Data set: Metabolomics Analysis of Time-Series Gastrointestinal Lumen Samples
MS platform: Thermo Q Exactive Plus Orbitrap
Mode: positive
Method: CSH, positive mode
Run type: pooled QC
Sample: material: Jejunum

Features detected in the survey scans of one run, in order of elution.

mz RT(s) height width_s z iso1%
612.5587 422 1.2e7 5 1 41
641.5889 422 2.4e6 8 1 25
696.6528 422 1.4e6 4 1 50
682.6372 422 1.2e6 4 1 43
214.0857 422 2.0e6 3 - -
1238.0541 423 1.4e6 3 1 89
158.0276 425 1.8e7 101 - -
711.5175 425 2.1e6 6 1 50
214.0810 425 1.4e6 30 - -
638.5746 425 1.3e8 4 1 44
666.6060 425 3.8e7 5 1 45
603.5368 425 1.3e7 4 1 43
722.6685 425 8.9e6 5 1 46
339.2905 425 8.6e6 4 1 26
708.6528 425 7.1e6 5 1 50
1264.0701 425 6.4e6 4 1 85
694.6371 425 3.1e6 5 1 45
659.5040 425 2.9e6 8 1 44
621.5476 425 2.5e6 4 - -
665.5857 425 1.5e6 6 - -
159.6406 425 1.3e6 4 - -
643.5296 426 4.4e7 6 1 42
159.0117 426 1.3e6 215 - -
149.0239 427 2.5e6 16 - -
141.0009 428 5.5e6 3 1 8
149.0239 429 2.3e6 3 - -
214.1024 429 1.3e6 32 - -
149.0239 432 1.9e6 5 - -
149.0239 439 2.0e6 9 - -
631.5300 441 2.6e6 5 1 44
850.6783 454 1.8e6 5 1 54
680.5852 454 2.6e6 5 1 47
685.5406 454 2.5e6 5 1 46
708.6170 454 1.5e6 5 1 44
620.5335 457 1.2e6 5 1 23
619.5301 458 3.0e6 5 - -
645.5460 461 6.5e6 5 1 44
640.5906 461 2.2e6 5 1 43
671.5619 462 1.6e6 5 1 48
661.5201 462 1.2e6 5 1 44
648.4652 463 1.9e6 5 1 20
141.0010 464 5.8e6 43 - -
647.4618 465 4.0e6 4 - -
214.1027 469 1.3e6 23 - -
619.5089 470 2.9e6 6 1 46
642.5856 470 1.2e6 5 1 51
149.0240 471 2.0e6 53 - -
369.3531 471 1.9e6 6 1 32
141.0010 473 5.4e6 7 - -
158.0277 482 1.7e7 47 - -
141.0010 482 5.5e6 15 - -
159.0117 494 1.5e6 42 - -
647.5616 496 3.1e6 5 1 42
673.5773 500 1.2e6 5 1 48
149.0240 505 2.0e6 11 - -
149.0240 512 2.0e6 6 - -
141.0010 516 5.7e6 42 1 8
158.0277 520 1.7e7 38 - -
149.0240 537 2.2e6 32 - -
413.2679 537 9.8e6 226 1 27
214.0810 542 1.4e6 179 - -
429.2419 553 1.5e6 168 - -
159.0117 555 1.4e6 58 - -
771.6087 569 2.6e6 4 1 54
149.0240 569 2.5e6 28 - -
766.6533 569 2.1e6 4 1 60
787.5827 569 1.2e6 5 1 63
158.0277 570 1.8e7 106 - -
141.0010 570 5.7e6 40 - -
885.6774 573 1.9e6 5 1 64
776.6821 575 3.5e6 5 1 50
771.7268 575 2.6e6 5 1 49
149.0240 575 2.4e6 14 - -
159.0117 580 1.6e6 25 - -
214.1026 581 1.2e6 27 - -
141.0010 584 5.6e6 12 - -
159.0117 596 1.2e6 2 - -
149.0240 599 2.4e6 13 - -
149.0239 607 2.3e6 6 - -
214.1026 607 1.2e6 14 - -
149.0239 608 2.3e6 2 - -
141.0010 613 5.8e6 40 - -
903.7454 617 2.9e6 6 1 59
898.7900 617 1.6e6 5 - -
214.1027 625 1.2e6 37 - -
214.0810 632 1.4e6 30 - -
671.5769 633 2.6e6 5 1 46
853.7297 634 1.2e6 6 1 59
874.7901 636 3.9e6 5 1 58
879.7455 636 3.3e6 6 1 64
772.6849 637 1.7e6 5 1 60
900.8058 637 8.9e6 5 1 63
928.8373 637 2.8e6 5 - -
970.8847 637 2.3e6 5 1 59
905.7611 638 7.7e6 6 1 62
984.9004 638 1.5e6 5 1 72
141.0010 638 6.0e6 16 - -
149.0239 639 2.6e6 16 - -
929.8407 639 1.7e6 5 1 41
921.7352 639 1.4e6 6 1 58
149.0239 642 2.6e6 6 - -
777.6403 643 2.4e6 6 1 62
141.0010 652 5.8e6 11 - -
829.7292 652 4.5e6 4 1 59
824.7739 652 4.4e6 4 1 57
852.8059 652 1.7e6 3 1 60
894.8525 652 1.5e6 3 1 57
855.7456 656 1.5e6 4 1 49
881.7611 657 6.5e6 5 1 63
158.0277 658 1.8e7 28 - -
946.8845 658 2.8e6 5 1 66
850.7900 658 2.2e6 5 1 69
960.8996 658 2.2e6 5 - -
141.0010 659 6.0e6 4 - -
876.8057 659 1.8e7 5 1 61
961.9034 659 1.4e6 5 1 41
902.8214 660 4.6e7 4 1 64
907.7767 660 1.4e7 6 1 63
369.3530 660 1.1e7 5 1 28
930.8527 660 8.4e6 5 1 65
972.9004 660 7.0e6 5 1 65
986.9160 660 5.7e6 5 1 66
149.0239 660 3.5e6 17 - -
668.6372 660 3.3e6 5 1 45
673.5924 662 1.8e6 5 1 47
141.0010 667 5.8e6 4 - -
149.0240 667 2.8e6 5 - -
869.8371 669 1.2e7 5 1 59
897.8685 669 3.8e6 5 1 60
939.9156 669 3.5e6 5 1 65
953.9316 669 2.4e6 5 1 67
874.7924 669 1.0e7 5 1 57
149.0239 669 3.0e6 3 - -
890.7663 669 1.5e6 6 1 65
131.1629 670 1.3e6 12 - -
852.8058 675 8.9e6 3 1 58
857.7612 675 7.7e6 4 1 60
880.8373 675 2.9e6 3 1 58
922.8843 675 2.8e6 3 1 65
936.9000 675 2.4e6 3 1 66
149.0240 676 2.9e6 8 - -
873.7353 676 1.5e6 4 1 56
131.1633 679 1.2e6 2 - -
397.3842 680 1.2e6 5 1 33
149.0239 682 3.0e6 7 - -
904.8370 682 2.5e6 5 1 64
909.7925 682 3.0e6 5 1 58
149.0239 688 3.1e6 4 - -
141.0010 688 6.1e6 31 1 7
727.6394 689 2.8e6 6 1 54
367.3374 689 3.0e6 4 1 30
722.6840 689 1.9e6 4 1 45
214.1017 690 1.2e6 19 - -
430.9155 690 1.4e6 268 - -
362.9278 690 1.2e6 279 - -
149.0240 691 2.9e6 6 - -
226.9524 693 2.8e6 280 - -
159.0117 693 1.8e6 97 - -
414.2713 693 2.5e6 47 - -
214.1021 695 1.2e6 26 - -
885.7925 696 4.3e6 4 1 56
908.8689 696 1.4e6 3 1 63
880.8371 697 4.2e6 3 1 62
950.9160 697 1.4e6 3 1 73
149.0240 700 2.7e6 5 - -
236.0728 701 1.7e6 46 - -
214.0810 701 1.5e6 11 - -
149.0240 703 3.0e6 3 - -
141.0010 704 6.0e6 4 - -
131.1629 704 1.2e6 4 - -
141.0010 707 6.1e6 2 - -
214.1026 707 1.3e6 11 1 11
752.7312 709 1.2e7 5 1 59
794.7784 709 3.4e6 6 - -
707.6737 709 1.8e6 5 - -
809.7976 709 1.5e6 5 - -
369.3530 709 4.9e8 5 1 30
391.2858 709 3.2e7 54 1 27
149.0239 709 7.4e6 5 - -
161.1331 709 3.5e6 4 1 15
243.2117 709 3.0e6 5 1 22
147.1173 709 2.9e6 3 - -
175.1488 709 2.3e6 4 1 19
257.2274 709 1.8e6 4 - -
135.1173 709 1.6e6 4 - -
287.2746 709 1.4e6 4 1 21
259.2432 709 1.3e6 5 1 30
780.7622 709 1.3e6 5 1 59
203.1801 709 1.3e6 5 - -
189.1644 709 1.2e6 5 - -
370.3344 709 1.2e6 3 - -
724.6996 710 2.2e8 5 1 56
1431.3651 710 4.8e7 5 1 114
1076.0198 710 6.8e6 5 1 86
181.1714 710 2.4e6 5 - -
1414.3385 710 2.2e6 5 1 109
159.1490 710 2.0e6 5 - -
808.7937 710 1.9e6 6 - -
159.0375 710 1.8e6 5 3 19
181.1766 710 1.4e6 4 2 14
